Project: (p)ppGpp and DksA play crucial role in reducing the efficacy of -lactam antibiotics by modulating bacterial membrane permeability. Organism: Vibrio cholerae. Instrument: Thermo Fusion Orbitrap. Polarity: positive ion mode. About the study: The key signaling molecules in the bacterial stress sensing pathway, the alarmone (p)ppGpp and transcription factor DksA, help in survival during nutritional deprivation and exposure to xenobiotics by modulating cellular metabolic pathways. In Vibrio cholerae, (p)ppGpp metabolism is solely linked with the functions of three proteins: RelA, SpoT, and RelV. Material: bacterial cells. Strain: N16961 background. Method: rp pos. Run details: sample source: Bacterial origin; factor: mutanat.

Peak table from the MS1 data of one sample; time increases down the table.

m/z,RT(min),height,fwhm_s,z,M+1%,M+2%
793.497,9.91,1.3e4,26,-,-,-
381.298,9.91,1.1e4,18,-,-,-
121.101,9.91,1.1e4,11,-,-,-
304.230,9.91,1.0e4,30,-,-,-
371.759,9.91,8.1e3,14,-,-,-
395.313,9.94,4.3e4,12,-,-,-
205.159,9.94,3.0e4,26,-,-,-
225.185,9.94,2.9e4,7,-,-,-
331.188,9.94,2.7e4,7,-,-,-
162.991,9.94,2.5e4,11,-,-,-
243.196,9.94,2.0e4,23,-,-,-
288.253,9.94,1.8e4,12,-,-,-
253.217,9.94,1.2e4,14,-,-,-
241.180,9.94,1.1e4,7,-,-,-
442.301,9.94,1.0e4,18,-,-,-
371.327,9.97,4.3e4,7,-,-,-
209.154,9.97,4.2e4,12,-,-,-
289.141,9.97,3.9e4,7,-,-,-
308.295,9.97,2.5e4,7,-,-,-
325.271,9.97,2.1e4,7,-,-,-
312.197,9.97,1.9e4,26,-,-,-
231.137,9.97,1.5e4,12,-,-,-
175.148,9.97,1.5e4,9,-,-,-
335.219,9.97,1.3e4,7,-,-,-
710.472,9.97,1.3e4,30,-,-,-
798.534,9.97,1.2e4,42,-,-,-
261.185,9.97,1.2e4,7,-,-,-
469.220,9.97,1.2e4,7,-,-,-
247.169,10.00,2.8e4,21,-,-,-
307.191,10.00,1.9e4,44,-,-,-
459.328,10.00,1.4e4,11,-,-,-
617.933,10.00,1.0e4,18,-,-,-
576.507,10.00,1.0e4,34,-,-,-
257.151,10.03,4.1e4,9,-,-,-
381.261,10.03,3.4e4,9,-,-,-
369.297,10.03,3.1e4,7,-,-,-
213.185,10.03,3.0e4,39,-,-,-
367.246,10.03,1.9e4,11,-,-,-
540.535,10.03,1.8e4,53,-,-,-
595.920,10.03,1.5e4,14,2,66,-
292.198,10.03,1.1e4,12,-,-,-
734.471,10.06,3.5e4,46,1,41,-
508.340,10.06,3.3e4,7,-,-,-
300.290,10.06,3.3e4,9,-,-,-
457.350,10.06,3.1e4,7,-,-,-
413.324,10.06,2.7e4,7,-,-,-
259.206,10.06,2.0e4,25,-,-,-
693.514,10.06,1.9e4,25,-,-,-
714.494,10.06,1.9e4,30,-,-,-
321.206,10.06,1.8e4,25,-,-,-
203.085,10.06,1.7e4,18,-,-,-
693.470,10.06,1.5e4,32,-,-,-
349.181,10.06,1.5e4,26,-,-,-
343.188,10.06,1.5e4,26,-,-,-
522.460,10.06,1.5e4,32,-,-,-
197.115,10.06,9.7e3,16,-,-,-
750.536,10.09,4.2e4,46,-,-,-
275.201,10.09,3.4e4,34,-,-,-
446.228,10.09,2.8e4,9,-,-,-
775.549,10.09,2.7e4,48,1,45,-
513.319,10.09,2.5e4,9,-,-,-
656.426,10.09,2.2e4,23,-,-,-
297.183,10.09,2.2e4,11,-,-,-
134.959,10.09,2.2e4,175,-,-,-
715.452,10.09,2.1e4,41,-,-,-
669.447,10.09,2.1e4,28,-,-,-
732.518,10.09,2.1e4,28,-,-,-
818.462,10.09,2.1e4,32,-,-,-
790.431,10.09,1.9e4,37,-,-,-
660.460,10.09,1.4e4,46,-,-,-
684.457,10.09,1.4e4,28,-,-,-
722.549,10.09,1.4e4,35,-,-,-
131.961,10.09,1.3e4,64,-,-,-
786.513,10.09,1.2e4,16,-,-,-
802.490,10.09,1.2e4,18,-,-,-
121.017,10.09,1.2e4,143,-,-,-
351.091,10.09,9.9e3,11,-,-,-
371.259,10.12,3.9e4,42,-,-,-
316.309,10.12,3.7e4,9,-,-,-
573.907,10.12,2.2e4,14,2,73,-
279.232,10.12,2.1e4,11,-,-,-
384.267,10.12,1.8e4,35,-,-,-
273.185,10.12,1.5e4,28,-,-,-
140.953,10.12,1.0e4,30,-,-,-
332.279,10.15,4.3e4,11,-,-,-
340.358,10.15,4.0e4,18,-,-,-
521.456,10.15,3.3e4,44,-,-,-
728.483,10.15,3.2e4,28,1,50,-
387.234,10.15,2.5e4,51,-,-,-
251.201,10.15,2.4e4,12,-,-,-
242.248,10.15,2.1e4,7,-,-,-
576.384,10.15,1.2e4,11,-,-,-
773.521,10.15,1.0e4,39,-,-,-
745.500,10.18,3.5e4,42,-,-,-
551.894,10.18,2.9e4,12,-,-,-
259.190,10.18,2.4e4,18,-,-,-
261.185,10.18,2.3e4,16,-,-,-
554.372,10.18,1.9e4,11,-,-,-
372.728,10.18,1.8e4,19,-,-,-
732.555,10.21,2.5e4,39,1,49,-
272.204,10.21,2.3e4,30,-,-,-
317.211,10.21,1.8e4,44,-,-,-
532.358,10.21,1.5e4,11,-,-,-
366.373,10.21,1.2e4,7,-,-,-
175.985,10.21,1.1e4,46,-,-,-
181.050,10.23,4.2e4,7,-,-,-
412.379,10.23,4.2e4,12,-,-,-
217.159,10.23,3.7e4,14,-,-,-
529.880,10.23,2.6e4,14,-,-,-
214.217,10.23,1.8e4,12,-,-,-
434.361,10.23,1.8e4,9,-,-,-
769.499,10.23,1.4e4,42,-,-,-
648.469,10.23,1.2e4,28,-,-,-
403.128,10.23,1.1e4,59,-,-,-
475.297,10.26,3.1e4,14,-,-,-
373.219,10.26,2.6e4,35,-,-,-
243.135,10.26,2.6e4,7,-,-,-
379.750,10.26,1.9e4,46,-,-,-
723.517,10.26,1.6e4,41,-,-,-
297.083,10.26,1.6e4,41,-,-,-
303.196,10.26,1.5e4,53,-,-,-
325.237,10.26,1.1e4,35,-,-,-
551.494,10.26,1.0e4,14,-,-,-
206.102,10.26,1.0e4,11,-,-,-
537.535,10.29,3.7e4,34,1,47,-
195.174,10.29,3.5e4,12,-,-,-
315.195,10.29,3.3e4,12,-,-,-
289.216,10.29,3.1e4,25,-,-,-
507.867,10.29,2.5e4,11,-,-,-
417.139,10.29,2.5e4,9,-,-,-
383.765,10.29,2.3e4,41,-,-,-
401.167,10.29,2.1e4,9,-,-,-
277.217,10.29,1.9e4,28,-,-,-
411.094,10.29,1.9e4,7,-,-,-
285.185,10.29,1.8e4,26,-,-,-
539.262,10.29,1.6e4,7,-,-,-
325.177,10.29,1.2e4,19,-,-,-
794.518,10.29,1.1e4,9,-,-,-
793.579,10.29,8.8e3,11,-,-,-
275.237,10.32,1.6e4,28,-,-,-
247.227,10.32,1.3e4,14,-,-,-
559.517,10.32,1.2e4,32,-,-,-
205.195,10.32,9.4e3,16,-,-,-
253.216,10.35,3.1e4,14,-,-,-
357.261,10.35,3.0e4,14,-,-,-
399.740,10.35,2.1e4,46,-,-,-
663.454,10.35,1.6e4,44,-,-,-
716.009,10.35,1.2e4,12,-,-,-
199.094,10.35,1.1e4,16,-,-,-
197.115,10.35,8.4e3,12,-,-,-
269.212,10.38,4.0e4,9,-,-,-
484.385,10.38,3.8e4,12,-,-,-
401.288,10.38,3.6e4,9,-,-,-
445.314,10.38,3.4e4,11,-,-,-
440.358,10.38,3.2e4,9,-,-,-
647.465,10.38,3.0e4,41,-,-,-
396.332,10.38,2.2e4,9,-,-,-
485.854,10.38,2.1e4,11,-,-,-
746.502,10.38,1.9e4,46,-,-,-
335.279,10.38,1.7e4,14,-,-,-
738.013,10.38,1.5e4,34,-,-,-
245.051,10.38,1.5e4,131,-,-,-
237.221,10.38,1.2e4,58,-,-,-
339.253,10.38,1.1e4,19,-,-,-
267.033,10.38,1.0e4,62,-,-,-
130.159,10.38,9.2e3,34,-,-,-
427.378,10.41,4.3e4,19,1,32,-
572.437,10.41,3.7e4,9,-,-,-
533.366,10.41,3.6e4,9,-,-,-
616.463,10.41,3.4e4,9,-,-,-
528.411,10.41,3.3e4,9,-,-,-
457.256,10.41,3.1e4,5,-,-,-
660.489,10.41,2.9e4,7,-,-,-
489.340,10.41,2.9e4,14,-,-,-
723.496,10.41,2.7e4,27,2,127,-
479.238,10.41,2.7e4,7,-,-,-
577.393,10.41,2.7e4,9,-,-,-
439.246,10.41,2.3e4,14,-,-,-
709.481,10.41,2.3e4,28,2,74,-
731.482,10.41,1.8e4,34,2,94,-
737.005,10.41,1.7e4,9,-,-,-
702.469,10.41,1.5e4,14,-,-,-
273.221,10.41,1.5e4,7,-,-,-
523.601,10.41,1.1e4,30,-,-,-
333.300,10.41,8.5e3,11,-,-,-
530.388,10.44,3.6e4,9,-,-,-
395.240,10.44,2.9e4,14,-,-,-
710.990,10.44,1.6e4,19,-,-,-
295.226,10.44,1.3e4,18,-,-,-
717.968,10.44,1.0e4,12,-,-,-
428.410,10.47,3.6e4,7,-,-,-
449.360,10.47,3.2e4,18,-,-,-
563.265,10.47,2.8e4,9,-,-,-
444.405,10.47,1.3e4,23,-,-,-
151.112,10.47,1.2e4,50,-,-,-
381.298,10.47,1.1e4,23,-,-,-
141.164,10.47,9.4e3,28,-,-,-
395.277,10.50,3.1e4,11,-,-,-
651.567,10.50,2.4e4,23,-,-,-
522.597,10.50,2.2e4,48,-,-,-
